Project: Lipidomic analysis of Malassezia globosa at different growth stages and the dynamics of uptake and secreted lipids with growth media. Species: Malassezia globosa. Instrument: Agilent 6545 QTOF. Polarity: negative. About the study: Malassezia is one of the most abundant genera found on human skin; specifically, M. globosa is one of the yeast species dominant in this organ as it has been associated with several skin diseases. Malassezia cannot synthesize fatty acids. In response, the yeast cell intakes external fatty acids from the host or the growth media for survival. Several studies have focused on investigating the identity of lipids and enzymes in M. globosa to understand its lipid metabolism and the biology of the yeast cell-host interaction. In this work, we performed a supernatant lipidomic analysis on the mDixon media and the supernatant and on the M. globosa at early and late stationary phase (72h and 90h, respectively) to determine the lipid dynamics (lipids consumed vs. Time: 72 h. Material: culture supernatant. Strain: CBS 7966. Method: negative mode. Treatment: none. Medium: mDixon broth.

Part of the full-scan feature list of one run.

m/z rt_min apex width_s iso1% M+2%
165.041 29.82 9.2e2 3 - -
220.027 29.82 1.2e3 3 - -
221.025 29.84 1.4e3 5 - -
132.879 29.88 9.9e2 20 - -
203.016 29.91 9.9e2 2 - -
157.015 29.92 1.0e3 3 - -
205.013 29.98 2.1e3 4 - -
104.997 30.03 1.3e3 3 - -
255.234 30.04 9.6e2 7 - -
220.027 30.06 1.5e3 1 - -
109.041 30.08 1.4e3 6 - -
107.013 30.09 1.0e3 7 - -
166.907 30.10 9.7e2 2 - -
221.800 30.11 1.7e3 4 - -
221.025 30.11 1.6e3 7 - -
155.874 30.15 1.6e3 3 - -
134.878 30.16 9.3e2 6 - -
138.860 30.18 1.2e3 2 - -
175.023 30.19 9.1e2 3 - -
107.025 30.20 1.5e3 8 - -
249.021 30.23 9.3e2 3 - -
157.872 30.23 1.2e3 5 - -
146.908 30.27 9.4e2 4 - -
152.019 30.31 1.3e3 2 - -
223.020 30.35 1.2e3 2 - -
134.877 30.35 9.4e2 9 - -
176.020 30.36 1.4e3 4 - -
165.906 30.37 1.2e3 2 - -
219.031 30.41 1.1e3 3 - -
207.010 30.41 1.0e3 3 - -
182.989 30.43 1.3e3 2 - -
149.005 30.45 9.6e2 2 - -
223.021 30.46 9.9e2 7 - -
104.997 30.47 1.4e3 5 - -
109.009 30.50 1.0e3 3 - -
146.963 30.50 1.1e3 21 - -
109.041 30.52 1.5e3 1 - -
203.016 30.55 1.2e3 10 - -
155.874 30.59 1.4e3 2 - -
109.009 30.60 1.0e3 4 - -
138.860 30.64 1.2e3 1 - -
255.234 30.66 9.3e2 6 - -
225.795 30.69 1.5e3 3 - -
109.041 30.75 1.9e3 3 - -
132.020 30.77 1.0e3 2 - -
130.996 30.79 9.1e2 5 - -
104.997 30.80 1.1e3 6 - -
206.014 30.83 1.0e3 2 - -
178.017 30.84 1.4e3 8 - -
116.026 30.92 1.3e3 5 - -
134.876 30.92 1.1e3 2 - -
